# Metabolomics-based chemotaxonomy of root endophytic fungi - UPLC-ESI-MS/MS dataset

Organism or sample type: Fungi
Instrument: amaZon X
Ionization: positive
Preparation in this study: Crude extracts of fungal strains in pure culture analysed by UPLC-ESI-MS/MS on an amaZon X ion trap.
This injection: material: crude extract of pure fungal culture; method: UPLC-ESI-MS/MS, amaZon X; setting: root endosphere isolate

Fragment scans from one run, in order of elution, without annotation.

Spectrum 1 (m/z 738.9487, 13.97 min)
mz,intensity
236.105,15
237.138,5
456.380,100
457.371,37
474.355,45
475.360,15
482.332,43
483.334,13
500.379,21
501.331,4
599.449,2
695.449,4
696.204,6
697.051,3
714.369,2
716.372,4
718.704,4
719.541,2

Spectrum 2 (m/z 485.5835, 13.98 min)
mz,intensity
167.959,9
171.115,9
189.099,11
236.867,11
255.315,18
256.047,9
258.178,9
273.207,100
311.209,10
319.147,10
336.134,9
356.148,10
389.398,13
425.266,19
437.368,17
439.251,78
440.359,12
441.259,10
442.359,11
443.189,13
452.303,14
455.272,9
457.210,27
459.116,9
459.325,11
466.266,15
468.303,11
478.890,9

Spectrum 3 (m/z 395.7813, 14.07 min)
mz,intensity
125.097,4
211.047,4
213.111,4
215.102,6
223.107,7
239.094,4
241.135,10
251.112,28
253.196,8
267.096,4
269.154,37
270.136,5
271.204,6
283.101,5
293.170,37
294.143,8
297.233,6
307.230,20
311.198,94
312.155,13
321.158,4
325.192,19
326.211,4
335.220,5
337.271,6
377.284,100
378.286,24
379.280,5

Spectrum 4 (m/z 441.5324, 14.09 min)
mz,intensity
141.991,33
145.078,22
161.073,24
189.077,23
199.027,33
235.093,37
243.134,34
261.017,55
271.075,26
283.196,58
287.178,30
299.057,25
311.025,28
315.051,26
339.103,23
340.295,49
342.187,44
357.191,22
362.709,23
378.223,28
384.116,30
395.739,23
397.180,36
422.286,89
423.331,100
424.377,47
424.887,36
425.308,35

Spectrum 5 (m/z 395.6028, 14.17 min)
mz,intensity
134.116,11
185.148,7
211.131,11
229.291,6
237.091,9
241.071,9
251.137,27
253.157,6
255.116,8
265.177,6
269.229,34
270.193,10
271.240,16
283.163,10
293.156,33
294.156,11
297.163,14
307.299,21
311.169,100
313.207,7
325.124,14
335.284,11
348.201,9
373.800,7
376.344,9
377.294,73
378.251,25
390.653,7

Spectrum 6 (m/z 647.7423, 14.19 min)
mz,intensity
235.019,15
273.020,7
291.112,14
329.175,13
330.164,4
336.216,3
337.146,4
347.149,19
367.154,4
385.182,36
386.182,5
391.166,3
403.244,7
423.197,5
441.248,100
442.242,28
479.254,4
535.320,8
536.246,4
591.330,53
592.356,19
599.418,4
601.248,5
603.355,9
613.224,3
629.289,6
630.458,5
645.330,3

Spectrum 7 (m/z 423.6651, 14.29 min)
mz,intensity
157.060,4
183.149,3
197.126,3
199.130,5
211.089,3
239.168,4
253.214,8
267.180,4
269.204,21
293.193,4
295.215,5
297.205,100
298.202,19
299.188,7
307.192,4
309.232,68
310.265,14
311.229,69
312.212,15
313.236,6
321.248,5
325.229,25
326.210,7
335.260,5
337.221,3
339.212,4
405.321,85
406.311,25

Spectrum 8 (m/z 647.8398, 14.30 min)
mz,intensity
235.038,13
253.179,3
273.070,6
291.053,20
329.122,22
330.015,3
347.149,15
348.134,4
367.194,4
385.187,26
386.161,7
403.278,5
423.167,4
441.266,100
442.234,26
475.305,3
479.228,4
535.214,3
591.357,40
592.293,21
593.259,4
601.261,4
603.312,9
604.299,4
605.407,3
629.265,8
630.396,6
631.272,3

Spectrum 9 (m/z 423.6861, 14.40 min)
mz,intensity
195.072,36
213.110,15
239.058,11
269.179,11
279.218,11
285.242,11
295.178,12
297.143,100
298.165,27
309.235,86
311.284,57
312.227,17
325.217,36
326.227,24
363.253,11
365.073,19
377.109,15
378.245,15
382.182,29
400.331,18
400.827,16
401.443,15
401.937,13
405.279,86
405.411,14
405.954,15
406.345,43
407.266,24

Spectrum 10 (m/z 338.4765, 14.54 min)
mz,intensity
111.091,6
114.080,4
121.060,10
123.148,6
125.150,6
128.142,5
135.083,16
149.136,10
153.081,4
156.192,6
163.155,9
177.127,4
179.155,4
181.180,4
184.132,4
191.133,8
198.108,4
205.057,4
220.975,5
226.171,5
233.154,5
240.196,8
247.197,4
268.212,5
303.274,89
304.237,16
321.282,100
322.259,17

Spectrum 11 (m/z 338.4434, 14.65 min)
mz,intensity
109.085,5
114.066,5
123.108,5
125.121,5
128.088,4
134.131,6
135.126,12
149.089,9
163.068,13
165.147,7
177.109,6
184.127,5
191.085,5
198.146,6
209.120,7
219.197,7
223.027,5
239.012,6
240.182,6
247.233,9
254.217,8
267.117,4
268.210,6
279.282,5
303.263,100
304.229,5
321.289,93
322.301,10

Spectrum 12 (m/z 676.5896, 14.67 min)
mz,intensity
218.146,8
232.058,12
236.157,6
335.082,6
336.155,87
337.115,16
338.138,7
341.128,5
350.137,45
351.160,12
354.190,7
368.128,7
421.289,5
449.261,21
450.233,6
463.229,33
464.267,6
465.185,5
489.296,7
505.336,5
549.267,42
550.206,8
563.257,100
564.248,18
631.359,5
656.668,7
657.309,6
659.337,8

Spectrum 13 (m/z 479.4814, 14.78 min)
mz,intensity
163.049,7
173.023,7
183.866,6
197.075,100
236.100,7
239.079,14
246.241,9
254.226,10
283.077,11
297.200,7
310.138,8
312.306,6
339.143,6
349.072,8
353.145,26
361.007,6
396.465,6
407.095,6
418.366,7
419.161,7
427.448,9
434.235,13
435.215,10
451.245,7
460.499,7
461.341,23
463.325,17
463.499,7

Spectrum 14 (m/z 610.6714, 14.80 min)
mz,intensity
268.928,16
269.948,4
270.923,4
284.940,8
285.948,3
354.998,100
355.979,34
357.000,15
370.996,3
415.968,2

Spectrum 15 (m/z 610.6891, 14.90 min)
mz,intensity
268.970,17
269.933,4
270.912,4
284.954,8
354.995,100
355.992,24
356.993,8
373.777,2
414.949,4
573.398,2

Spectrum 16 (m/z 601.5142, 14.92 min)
mz,intensity
265.073,28
323.199,16
337.163,13
349.089,18
353.093,24
371.268,18
381.053,14
399.272,15
403.183,13
415.245,17
416.428,15
419.091,26
419.318,22
475.151,100
476.168,14
501.297,13
515.119,13
531.446,13
533.328,41
534.232,13
543.511,17
544.492,17
545.292,21
553.147,14
557.376,22
571.315,14
585.192,15
599.515,33

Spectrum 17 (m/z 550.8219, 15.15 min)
mz,intensity
183.116,2
188.053,3
199.078,3
241.185,4
264.928,3
298.295,100
299.305,27
300.349,7
343.193,7
361.079,3
365.157,7
384.156,3
391.228,3
393.121,13
425.073,4
439.290,3
459.392,3
463.366,4
465.090,7
477.140,3
483.991,3
497.343,3
505.122,3
505.371,10
506.324,3
531.350,3
532.506,6
533.381,4

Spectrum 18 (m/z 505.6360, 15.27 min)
mz,intensity
192.930,7
195.042,79
196.059,8
244.101,6
251.067,50
252.182,8
259.046,5
299.084,64
300.182,11
311.181,18
312.195,5
325.146,5
348.094,5
349.120,100
350.099,10
377.177,5
381.175,7
419.332,5
421.184,11
446.015,6
453.349,7
455.503,7
459.234,9
461.116,12
461.419,18
474.299,5
486.171,6
488.408,9

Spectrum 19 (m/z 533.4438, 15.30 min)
mz,intensity
195.048,59
196.049,8
251.022,14
251.172,8
263.089,5
335.054,6
337.238,6
339.230,17
349.063,15
350.145,5
361.191,8
399.408,5
460.329,5
465.338,7
474.266,8
475.240,5
481.368,7
485.404,5
487.319,9
489.279,6
503.455,6
513.500,11
514.764,10
515.078,8
515.366,19
516.204,8
516.446,7
531.376,100

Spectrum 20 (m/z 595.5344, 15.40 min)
mz,intensity
213.044,4
255.103,26
256.115,5
271.121,14
272.088,4
311.122,3
313.179,100
314.122,12
337.163,3
340.247,2
537.432,5
548.410,4
549.340,8
550.382,6
576.259,2
578.534,3
593.421,3
593.715,2

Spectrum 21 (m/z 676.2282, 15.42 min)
mz,intensity
218.073,22
232.153,11
336.113,100
337.139,19
350.176,56
351.110,5
351.317,5
354.111,10
367.999,6
368.215,10
389.111,12
394.126,5
419.153,9
435.171,7
449.213,18
450.164,7
463.208,24
489.316,5
541.358,10
549.247,35
550.269,12
563.281,99
564.279,23
565.254,11
628.428,5
631.508,9
647.349,5
657.321,11

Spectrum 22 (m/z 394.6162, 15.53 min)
mz,intensity
115.061,3
134.094,100
135.062,9
210.095,4
252.118,4
282.173,12
322.189,27
323.162,47
324.220,6

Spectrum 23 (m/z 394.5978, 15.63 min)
mz,intensity
120.098,2
134.096,100
135.106,9
170.964,3
199.068,3
202.107,2
211.142,3
223.123,3
227.116,4
251.233,2
252.178,5
253.139,2
265.120,2
267.131,12
268.115,47
269.136,18
282.211,11
284.178,3
309.211,8
311.310,2
322.293,24
323.250,45
324.280,11
335.071,3
335.248,5
336.282,4
338.194,4

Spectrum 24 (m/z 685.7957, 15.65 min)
mz,intensity
196.084,8
235.059,12
331.145,4
356.209,8
374.303,4
407.052,4
442.373,16
477.208,4
493.272,24
498.959,16
515.321,10
527.305,9
542.294,6
587.301,3
598.241,15
615.489,4
616.774,16
621.428,36
640.288,100
640.409,14
641.484,19
648.178,22
649.991,9
663.152,13
668.366,13
669.520,23
670.491,3

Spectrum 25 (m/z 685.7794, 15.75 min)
mz,intensity
301.216,10
405.091,11
428.126,15
467.240,7
489.346,7
537.210,13
544.086,10
544.678,22
545.004,7
545.246,6
580.584,8
587.312,8
612.339,10
615.480,19
616.360,23
629.231,15
640.325,100
641.281,34
650.497,13
651.241,7
669.396,9
669.994,10
677.329,8
680.272,6
681.085,17
681.346,36
683.241,9
683.501,10

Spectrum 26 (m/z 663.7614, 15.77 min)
mz,intensity
336.242,4
449.321,3
495.261,24
496.247,18
497.293,3
549.323,9
550.266,2
551.313,100
552.268,37
553.355,6
607.304,99
608.279,30
609.271,3

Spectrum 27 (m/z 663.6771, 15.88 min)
mz,intensity
218.069,5
336.130,26
337.171,7
338.261,3
354.179,7
408.334,2
449.211,9
450.211,2
467.165,2
495.238,30
496.238,23
497.226,4
549.266,35
550.248,12
551.299,95
552.304,54
552.849,2
553.239,5
607.312,100
607.657,2
608.320,34
609.297,3
654.335,2

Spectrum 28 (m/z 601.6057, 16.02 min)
mz,intensity
349.146,100
350.153,19
459.311,9
460.363,2
471.302,3
545.204,2
545.452,3
557.332,3
571.027,2
580.959,2
581.317,4
583.187,2
584.118,2
584.494,2
599.409,15

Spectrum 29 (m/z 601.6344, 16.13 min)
mz,intensity
313.991,4
321.085,5
327.054,5
340.022,5
349.175,100
350.064,14
350.234,3
377.959,6
415.184,11
459.367,25
460.388,3
473.116,4
476.147,3
487.331,5
502.428,3
529.127,4
530.397,4
543.266,3
545.364,9
545.628,3
555.303,3
556.687,3
557.216,6
582.265,6
583.510,6
584.057,4
584.568,3
599.451,15

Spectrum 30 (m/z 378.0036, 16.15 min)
mz,intensity
155.047,11
157.092,33
159.094,27
171.062,32
183.061,15
185.185,18
195.016,14
197.097,22
199.069,21
211.089,16
213.041,10
225.019,10
227.250,11
250.112,21
251.115,68
252.062,19
253.123,46
269.233,15
279.167,11
283.196,22
292.184,12
293.153,100
294.188,45
295.134,30
297.197,24
307.243,29
309.167,17
335.099,14

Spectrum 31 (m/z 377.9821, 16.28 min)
mz,intensity
151.012,14
155.055,8
157.021,15
159.049,15
171.109,9
183.138,12
185.147,11
195.048,22
197.026,10
198.086,8
210.081,7
211.031,7
213.189,7
223.097,11
225.143,21
227.075,9
239.049,11
250.139,10
251.200,29
252.142,14
253.094,28
269.125,10
283.243,21
291.157,11
293.171,100
297.183,10
307.210,18
311.051,11

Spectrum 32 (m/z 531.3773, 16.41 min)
mz,intensity
195.041,66
251.119,74
252.111,29
261.131,24
262.178,25
277.125,29
281.147,34
349.165,100
350.158,41
357.160,26
359.149,50
396.272,30
427.377,32
461.269,32
483.373,48
485.316,33
487.338,36
502.304,28
503.584,26
507.617,28
511.466,44
512.335,31
513.391,37
514.320,35
515.227,80
515.461,26
523.647,35
529.370,61

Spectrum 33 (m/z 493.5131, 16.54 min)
mz,intensity
269.109,17
381.243,100
382.211,24
383.198,3

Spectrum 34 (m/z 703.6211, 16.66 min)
mz,intensity
242.928,5
257.242,4
263.081,26
284.936,7
377.193,7
397.227,4
419.147,75
420.145,15
428.991,4
435.272,5
437.102,7
525.324,9
539.209,8
569.303,100
570.339,14
571.367,7
573.834,4
577.180,5
578.366,4
614.241,4
656.314,6
657.366,4
684.445,7
685.475,18
686.518,4
698.468,11
700.398,4
701.326,13

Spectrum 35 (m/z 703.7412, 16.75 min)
mz,intensity
255.147,9
263.167,18
264.219,12
350.123,33
419.097,42
420.145,26
421.053,11
428.991,9
444.912,15
467.169,10
477.129,11
503.258,10
542.115,10
551.492,10
568.336,9
569.330,100
570.310,41
571.429,12
577.249,23
584.335,12
589.897,11
616.928,14
642.088,10
644.516,12
657.290,16
668.303,10
671.087,9
694.558,11

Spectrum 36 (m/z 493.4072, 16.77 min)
mz,intensity
165.088,6
183.137,7
201.256,9
239.960,6
241.041,12
245.242,7
259.031,7
268.196,9
269.174,12
283.202,6
287.146,8
298.300,9
329.241,16
366.155,12
380.212,6
381.171,100
381.326,16
382.256,25
401.254,9
410.284,9
424.279,6
446.062,7
447.165,17
458.241,6
473.510,9
474.433,8
475.262,12
491.353,11

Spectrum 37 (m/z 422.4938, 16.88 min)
mz,intensity
120.062,3
133.033,2
134.054,23
135.079,4
148.070,10
195.059,12
239.138,3
295.103,3
296.222,4
297.260,4
308.145,2
322.250,9
336.214,100
337.240,29
338.236,6
350.257,10
351.282,9
352.227,2
377.251,10
378.237,2

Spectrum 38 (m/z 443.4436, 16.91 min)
mz,intensity
147.077,12
226.860,11
249.053,11
261.085,100
262.037,16
271.074,16
286.953,12
287.225,11
306.693,17
314.187,11
315.228,16
316.069,13
341.243,14
343.180,13
367.289,26
372.115,14
376.991,16
388.183,15
394.699,16
397.201,21
398.258,12
399.225,24
407.308,15
415.108,11
423.339,13
426.485,12
427.262,25
441.359,56

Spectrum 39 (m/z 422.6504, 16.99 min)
mz,intensity
134.070,11
148.067,11
195.060,15
239.010,3
296.179,4
322.200,7
323.193,6
336.234,100
337.263,28
338.282,3
350.253,10
351.281,8
364.138,2
365.254,3
376.847,5
377.251,8
378.328,2
403.299,2

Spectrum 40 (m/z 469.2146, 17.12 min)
mz,intensity
198.935,36
242.821,26
299.226,34
299.811,22
300.191,48
311.133,37
327.193,77
328.148,38
329.177,30
337.109,38
339.089,100
340.247,21
341.200,33
355.058,64
371.220,22
384.187,29
386.165,24
391.194,38
392.202,25
393.307,26
406.237,26
412.709,24
427.251,42
427.716,26
434.241,33
434.774,29
440.228,44
451.176,24

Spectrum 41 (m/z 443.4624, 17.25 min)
mz,intensity
143.085,11
229.123,10
261.070,100
262.181,24
270.991,15
273.155,14
275.054,11
300.085,12
306.781,10
308.819,12
311.130,14
313.130,9
315.198,32
330.210,20
343.163,14
344.166,11
357.108,12
367.304,14
385.220,14
393.199,10
397.120,19
399.199,18
400.692,9
414.295,15
415.147,11
422.087,13
427.102,21
434.294,10

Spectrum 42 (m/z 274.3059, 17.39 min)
mz,intensity
102.120,17
106.107,10
132.053,3
143.951,3
230.145,7
237.960,3
245.884,3
254.222,69
255.125,11
256.213,100
257.190,13

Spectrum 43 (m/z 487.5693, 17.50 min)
mz,intensity
188.985,12
209.028,9
221.061,13
285.083,12
289.179,14
305.093,100
306.039,41
311.147,13
319.234,9
367.678,11
374.095,13
391.368,10
411.138,9
417.352,16
422.115,9
428.351,15
429.324,14
430.117,12
437.407,11
438.515,9
441.230,23
442.170,14
443.196,11
451.397,9
465.414,16
468.305,10
469.492,10
471.241,28

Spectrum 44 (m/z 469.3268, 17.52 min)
mz,intensity
184.947,19
283.029,19
299.208,37
300.180,20
301.247,19
311.010,30
315.224,25
326.218,25
327.193,21
328.151,35
329.191,21
335.177,21
337.126,55
338.176,36
339.133,100
340.155,20
341.119,42
354.956,40
385.177,23
404.263,20
412.249,36
413.251,25
419.762,24
425.773,19
433.245,21
433.739,26
434.283,32
441.291,27

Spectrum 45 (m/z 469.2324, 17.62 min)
mz,intensity
239.099,21
283.092,25
299.197,34
300.208,19
311.207,19
327.162,29
328.158,27
333.158,15
335.135,27
337.145,47
339.188,100
340.149,25
341.137,16
342.161,16
345.336,19
354.992,46
378.207,15
385.168,16
392.213,16
396.239,18
405.217,23
406.232,18
412.229,29
413.313,25
427.297,16
433.307,15
433.944,22
434.242,28

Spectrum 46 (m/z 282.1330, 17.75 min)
mz,intensity
100.055,16
108.991,13
122.025,26
125.058,13
126.140,25
134.105,15
135.024,33
137.027,19
139.053,20
142.047,13
149.080,25
153.050,21
163.138,19
166.984,28
169.053,14
173.116,15
180.005,100
181.100,14
193.063,15
195.147,16
204.838,13
205.048,15
209.116,14
237.002,15
240.211,41
247.175,60
259.155,14
265.220,48

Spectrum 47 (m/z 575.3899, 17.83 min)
mz,intensity
219.241,29
235.016,50
237.123,38
238.991,47
243.281,36
263.113,100
270.178,32
281.147,33
297.303,30
339.157,43
376.335,38
383.353,66
393.192,38
394.257,30
405.103,32
420.180,31
495.163,63
500.445,69
515.391,30
525.466,81
532.328,37
538.835,32
550.696,52
553.645,50
555.694,49
556.400,30
557.438,41
573.384,40

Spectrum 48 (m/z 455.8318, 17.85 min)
mz,intensity
299.140,15
307.040,10
311.155,17
315.151,12
326.170,15
327.171,100
327.686,31
328.159,79
328.656,28
329.196,49
335.168,18
336.137,13
337.103,17
339.252,13
378.220,11
392.256,10
393.254,11
400.220,12
406.717,10
412.347,12
413.327,16
414.226,11
421.308,33
427.301,12
428.273,16
434.264,18
435.266,12
440.741,14

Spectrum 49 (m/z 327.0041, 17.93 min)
mz,intensity
119.022,4
137.108,4
143.147,3
167.053,5
186.196,100
187.221,11
188.988,5
192.990,4
194.974,4
197.010,4
206.998,4
223.242,5
229.022,4
232.920,12
252.959,4
264.013,4
271.081,5
277.123,4
283.066,5
285.123,11
292.045,7
293.085,6
298.096,4
299.110,23
301.716,4
302.771,6
307.181,5
313.093,5

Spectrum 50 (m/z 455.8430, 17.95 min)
mz,intensity
251.082,13
278.095,17
287.142,18
293.077,13
300.733,16
301.266,15
311.060,19
315.206,21
316.180,20
326.165,22
327.183,64
327.695,29
328.222,100
328.714,17
329.206,43
333.064,16
335.150,13
337.155,32
364.145,16
399.713,21
400.243,14
405.170,15
413.662,15
420.170,17
421.281,39
428.298,33
435.252,16
441.327,16

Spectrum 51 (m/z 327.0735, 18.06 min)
mz,intensity
135.143,5
186.182,100
232.955,6
235.045,6
236.047,5
246.051,5
252.743,5
258.112,6
264.098,8
266.147,14
267.074,5
274.112,5
276.127,8
277.061,8
280.304,5
283.225,6
285.073,9
290.275,5
292.107,8
299.077,10
300.160,5
302.942,12
303.912,12
304.172,5
305.148,6
309.070,5
310.269,6
313.120,8
